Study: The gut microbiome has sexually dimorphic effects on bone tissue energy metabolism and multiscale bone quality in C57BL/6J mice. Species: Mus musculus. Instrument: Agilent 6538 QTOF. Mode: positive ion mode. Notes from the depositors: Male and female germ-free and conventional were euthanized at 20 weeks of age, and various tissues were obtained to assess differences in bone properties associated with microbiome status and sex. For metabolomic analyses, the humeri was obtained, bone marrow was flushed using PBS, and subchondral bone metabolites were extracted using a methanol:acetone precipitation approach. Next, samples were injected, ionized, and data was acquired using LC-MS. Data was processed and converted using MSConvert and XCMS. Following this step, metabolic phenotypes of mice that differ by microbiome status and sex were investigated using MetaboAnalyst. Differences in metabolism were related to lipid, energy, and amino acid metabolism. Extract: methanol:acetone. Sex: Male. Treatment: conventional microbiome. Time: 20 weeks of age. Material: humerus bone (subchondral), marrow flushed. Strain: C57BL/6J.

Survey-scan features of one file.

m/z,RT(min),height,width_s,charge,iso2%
130.048,5.50,5.4e4,16,1,-
191.038,5.50,4.2e4,20,1,-
258.146,5.50,2.4e4,19,-,-
156.039,5.53,6.3e4,22,-,-
297.176,5.53,1.9e4,12,-,-
283.160,5.55,3.3e4,15,1,-
166.079,5.55,1.6e4,18,-,-
464.308,5.55,1.5e4,10,-,-
466.326,5.55,1.3e4,10,-,-
144.099,5.57,1.7e5,19,1,-
438.289,5.59,4.1e4,11,1,-
472.247,5.62,4.1e4,10,2,-
921.509,5.62,1.3e4,8,1,-
480.239,5.62,1.0e4,8,-,-
548.264,5.64,2.1e4,11,1,-
528.302,5.64,1.7e4,11,1,-
118.082,5.66,1.7e6,19,1,1
140.066,5.66,2.1e5,19,1,-
257.141,5.66,1.9e5,18,-,-
526.282,5.66,1.2e5,10,1,-
235.163,5.66,1.2e4,14,-,-
272.178,5.66,1.1e4,10,-,-
502.284,5.68,4.3e4,10,1,-
482.314,5.71,6.2e4,11,1,5
480.300,5.71,3.2e4,11,1,-
478.282,5.71,2.3e4,11,1,-
504.297,5.73,1.4e4,12,1,-
454.283,5.75,4.0e4,10,1,-
494.264,5.84,3.6e4,8,2,-
627.526,5.84,1.4e4,14,1,18
909.534,5.84,1.2e4,15,1,27
502.253,5.84,1.0e4,10,2,-
878.557,5.89,3.2e4,8,1,-
192.097,5.89,1.9e4,12,-,-
310.016,5.89,1.5e4,20,-,-
288.032,5.91,1.1e4,26,-,-
854.560,5.93,2.7e4,8,1,-
790.566,5.96,1.6e4,11,1,-
830.555,5.98,1.3e5,7,1,-
834.589,5.98,1.1e5,7,1,24
832.571,5.98,8.3e4,8,1,-
856.574,5.98,2.1e4,10,1,-
852.538,5.98,1.8e4,8,1,-
451.160,5.98,1.4e4,18,-,-
828.542,6.00,9.4e4,7,1,-
818.591,6.00,1.3e4,8,1,-
820.602,6.00,1.1e4,7,-,-
806.556,6.02,6.4e5,7,1,29
810.591,6.02,9.0e4,8,1,21
804.542,6.02,7.0e4,10,1,-
792.582,6.02,3.4e4,8,1,96
844.515,6.02,1.2e4,8,1,-
886.502,6.02,1.0e4,7,1,51
782.559,6.05,3.5e5,8,1,-
478.320,6.05,3.0e4,16,1,-
784.574,6.07,1.3e5,7,1,-
768.583,6.07,5.8e4,8,1,-
516.277,6.07,4.1e4,8,2,-
778.526,6.07,1.3e4,10,-,-
786.592,6.09,1.0e5,8,1,22
159.073,6.09,1.2e4,40,-,-
780.546,6.12,5.9e4,10,1,-
770.599,6.12,3.4e4,8,-,-
772.609,6.12,1.5e4,7,-,-
758.560,6.14,3.6e5,7,1,-
760.572,6.14,1.9e5,7,1,12
756.540,6.14,4.3e4,8,1,-
754.523,6.14,1.4e4,8,-,-
766.560,6.14,1.1e4,5,-,-
744.582,6.16,6.6e4,7,1,-
732.542,6.16,6.2e4,7,1,-
746.596,6.16,3.7e4,7,1,-
730.529,6.16,1.5e4,8,1,-
734.557,6.18,7.9e4,7,1,12
138.101,6.18,7.5e4,33,-,-
124.152,6.18,2.8e4,71,-,-
113.068,6.18,1.1e4,33,-,-
718.565,6.18,1.1e4,7,-,-
706.524,6.21,2.1e4,7,1,-
720.580,6.21,1.9e4,8,-,-
220.064,6.25,1.0e4,40,-,-
538.794,6.30,1.8e4,7,2,-
526.306,6.32,1.1e4,27,1,-
186.100,6.48,2.7e4,7,-,-
230.092,6.48,2.6e4,7,1,-
127.028,6.48,2.1e4,8,-,-
560.300,6.50,4.0e4,8,2,-
210.013,6.57,1.0e4,18,-,-
344.158,6.64,2.1e4,8,-,-
126.961,6.64,1.2e4,144,-,-
366.137,6.66,3.8e4,10,1,-
703.569,6.71,3.8e4,8,1,12
308.096,6.71,3.0e4,11,-,-
242.126,6.71,1.5e4,11,-,-
183.057,6.71,1.4e4,12,-,-
582.319,6.73,3.1e4,8,2,-
286.117,6.73,1.5e4,10,-,-
221.030,6.73,1.4e4,10,-,-
203.145,6.73,1.1e4,26,-,-
131.927,6.75,3.0e4,102,1,-
124.963,6.75,2.5e4,155,-,-
276.094,6.77,2.1e4,11,1,-
278.074,6.77,1.3e4,20,-,-
138.097,6.82,4.4e4,19,-,-
118.907,6.82,1.2e4,105,-,-
100.953,6.84,4.5e4,143,-,-
480.338,6.89,1.9e4,5,-,-
362.109,6.91,2.2e4,8,1,-
311.628,6.91,1.1e4,7,-,-
568.330,6.93,4.7e5,7,1,-
590.311,6.93,1.3e5,7,1,14
570.346,6.93,6.5e4,8,1,15
604.326,6.93,2.7e4,8,2,-
303.643,6.93,1.7e4,7,-,-
606.286,6.93,1.7e4,4,-,-
524.361,6.96,2.7e5,7,1,5
544.330,6.96,1.3e5,7,1,-
546.344,6.96,9.7e4,7,1,-
566.317,6.96,3.1e4,7,1,-
548.362,6.96,1.7e4,7,-,-
240.095,6.96,1.7e4,10,-,-
184.070,6.96,1.7e4,14,-,-
281.658,6.96,1.4e4,5,-,-
562.318,6.96,1.1e4,5,-,-
522.348,6.98,1.7e5,7,1,-
510.352,7.00,1.5e4,7,-,-
280.649,7.00,1.1e4,5,-,-
496.331,7.02,9.8e5,7,1,5
518.318,7.02,2.8e5,7,1,-
520.331,7.02,1.9e5,7,1,-
104.104,7.02,1.2e5,14,1,-
534.291,7.02,3.0e4,7,-,-
1013.641,7.02,2.1e4,5,-,-
314.027,7.02,1.9e4,10,-,-
543.316,7.02,1.7e4,7,-,-
279.642,7.02,1.2e4,7,-,-
267.642,7.05,6.7e4,8,2,-
148.529,7.05,1.3e4,10,-,-
596.257,7.05,1.2e4,5,-,-
111.513,7.05,1.2e4,10,-,-
239.234,7.05,1.1e4,7,-,-
516.301,7.05,1.1e4,7,-,-
586.228,7.05,1.0e4,5,-,-
494.319,7.07,3.3e4,7,-,-
510.383,7.09,2.0e4,7,-,-
508.366,7.11,6.7e4,7,1,-
530.351,7.11,1.7e4,5,-,-
468.303,7.11,1.6e4,7,-,-
198.121,7.11,1.1e4,19,-,-
273.661,7.11,1.0e4,7,-,-
220.100,7.14,3.0e4,25,1,-
626.342,7.14,2.2e4,8,2,-
154.129,7.14,1.5e4,18,-,-
482.353,7.16,1.2e5,7,1,-
504.336,7.16,3.0e4,7,1,-
260.656,7.16,2.4e4,8,-,-
506.353,7.16,2.2e4,5,-,-
175.113,7.16,1.6e4,26,-,-
133.924,7.21,1.5e4,60,-,-
648.352,7.32,1.5e4,7,2,-
138.101,7.34,3.3e4,11,-,-
670.365,7.50,1.2e4,7,2,-
454.572,7.52,1.2e4,7,-,-
156.074,7.55,1.8e4,52,-,-
110.067,7.57,9.5e4,61,-,-
130.084,7.68,1.2e4,50,-,-
214.915,7.68,1.2e4,91,-,-
170.087,7.68,1.0e4,49,-,-
692.378,7.70,1.1e4,7,2,-
469.252,7.70,1.0e4,7,3,-
241.125,7.73,1.8e4,49,-,-
109.073,7.77,2.4e4,49,-,-
188.914,7.82,1.5e4,117,-,-
483.927,7.91,1.1e4,8,3,-
101.948,8.11,5.5e4,864,-,-
122.961,8.18,8.3e4,271,-,-
513.610,8.25,1.2e4,8,3,-
109.940,8.34,8.6e4,283,-,-
527.951,8.43,1.8e4,7,3,-
542.627,8.59,1.5e4,7,3,-
113.961,8.61,1.2e4,230,-,-
557.299,8.75,1.6e4,8,3,-
571.976,8.93,1.4e4,5,3,-
104.104,9.25,8.6e4,10,1,-
258.107,9.25,3.4e4,10,1,-
118.919,9.25,1.0e4,349,-,-
280.084,9.27,2.0e4,11,-,-
138.097,9.34,2.1e4,19,-,-
138.101,9.57,2.1e4,37,-,-
138.097,9.66,2.0e4,31,-,-
138.101,10.02,1.7e4,12,-,-
138.101,10.61,1.7e4,53,-,-
185.095,11.11,1.0e4,10,1,-
138.097,11.16,1.5e4,15,-,-
138.101,11.34,1.3e4,27,-,-
138.101,11.90,1.2e4,26,-,-
138.101,12.56,1.0e4,34,-,-
138.097,12.72,1.0e4,14,-,-
138.097,13.09,1.1e4,11,-,-
124.086,14.79,8.5e4,143,-,-
